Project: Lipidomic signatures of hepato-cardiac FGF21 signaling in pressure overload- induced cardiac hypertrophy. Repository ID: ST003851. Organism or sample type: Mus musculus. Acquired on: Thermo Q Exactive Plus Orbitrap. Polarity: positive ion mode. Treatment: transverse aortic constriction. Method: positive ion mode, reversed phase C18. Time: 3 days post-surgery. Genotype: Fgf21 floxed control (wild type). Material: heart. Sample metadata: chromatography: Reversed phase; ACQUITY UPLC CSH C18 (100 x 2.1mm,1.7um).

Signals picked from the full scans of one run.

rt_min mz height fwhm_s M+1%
13.87 880.6795 1.5e5 6 -
13.87 213.1904 9.2e4 11 -
13.87 852.6478 9.0e4 6 -
13.90 695.7035 1.2e6 4 -
13.90 640.6247 1.1e6 7 43
13.90 709.7188 1.1e6 4 -
13.90 680.5830 5.4e5 4 -
13.90 810.6366 2.8e5 8 -
13.90 195.1855 7.2e4 90 -
13.90 162.0759 7.2e4 13 -
13.92 722.5275 1.4e6 37 -
13.92 732.5911 1.2e6 5 46
13.92 820.6638 1.0e6 4 -
13.92 832.2408 1.0e6 4 -
13.92 780.5878 4.0e5 8 -
13.92 754.5730 2.0e5 8 -
13.92 366.2481 1.4e5 180 -
13.92 685.4359 8.6e4 12 -
13.92 394.2797 7.1e4 11 -
13.95 830.7076 5.2e5 4 -
13.95 550.6285 4.4e5 67 -
13.95 784.6225 2.8e5 13 -
13.95 834.6367 2.8e5 6 -
13.95 852.6860 2.1e5 8 56
13.95 676.6716 1.9e5 44 47
13.95 878.7001 1.8e5 12 54
13.95 824.6509 1.2e5 10 -
13.95 770.6510 9.7e4 46 -
13.95 492.3166 6.9e4 10 -
13.96 656.5943 1.5e6 8 -
13.96 624.6405 1.4e6 41 40
13.96 678.6506 9.7e5 8 -
13.96 693.6870 7.9e5 8 -
13.96 638.6561 7.2e5 41 41
13.96 856.6787 5.1e5 8 53
13.96 680.4805 5.1e5 57 42
13.96 838.6316 4.1e5 8 -
13.96 808.6219 4.0e5 6 -
13.96 538.5389 2.4e5 62 -
13.96 779.5941 1.9e5 57 -
13.96 540.5350 1.5e5 61 -
13.96 625.6325 1.0e5 13 -
13.96 668.6186 8.3e4 51 -
13.96 380.2639 7.7e4 24 -
13.96 374.2169 7.5e4 61 -
13.96 237.1482 7.2e4 26 -
13.96 658.5107 7.2e4 44 -
13.96 757.6392 7.0e4 10 -
14.00 918.6941 1.1e6 8 59
14.00 804.7043 8.8e5 6 23
14.00 596.6092 2.1e5 43 -
14.00 724.5341 1.7e5 36 -
14.00 589.5668 1.3e5 61 -
14.00 779.5578 6.8e4 30 -
14.02 760.6220 1.1e6 8 43
14.02 841.7147 1.1e6 6 50
14.02 690.6876 9.0e4 59 -
14.05 184.0732 1.4e6 7 -
14.05 828.6834 6.8e5 7 58
14.05 640.5876 5.4e5 6 -
14.05 873.7526 5.4e5 4 61
14.05 1245.5303 2.0e5 6 -
14.05 902.7317 1.5e5 6 -
14.05 854.7006 1.5e5 9 -
14.05 176.1393 1.1e5 119 -
14.05 372.2222 8.2e4 13 -
14.05 432.2378 7.8e4 16 -
14.05 187.1440 6.7e4 46 -
14.05 399.3468 6.5e4 28 -
14.06 818.6632 1.4e6 9 54
14.06 785.6199 1.0e6 4 -
14.06 876.6471 9.2e5 4 49
14.06 537.5354 6.5e5 63 -
14.06 666.6033 4.4e5 6 46
14.06 800.6564 2.8e5 4 -
14.06 844.6608 2.0e5 9 50
14.06 582.5933 1.4e5 40 -
14.06 838.1815 1.1e5 6 -
14.06 352.3053 9.7e4 67 -
14.09 473.2646 1.7e5 69 35
14.09 866.6611 1.3e5 15 63
14.09 590.5703 7.0e4 12 -
14.11 773.6533 2.5e5 8 -
14.11 920.7103 2.5e5 9 55
14.11 551.6318 1.8e5 65 -
14.11 874.6531 1.8e5 18 60
14.11 922.6597 1.4e5 12 -
14.14 707.7027 1.0e6 4 -
14.14 894.6944 7.8e5 9 61
14.14 654.6391 5.0e5 6 -
14.14 772.2741 2.3e5 6 -
14.14 198.1487 8.3e4 275 -
14.14 785.6702 7.2e4 16 -
14.17 828.6475 7.4e5 6 63
14.17 728.6038 1.2e5 25 -
14.17 651.5350 1.0e5 16 -
14.17 384.2741 9.3e4 69 -
14.17 352.2325 9.3e4 76 -
14.17 332.2430 7.1e4 16 -
14.17 668.6942 7.0e4 41 -
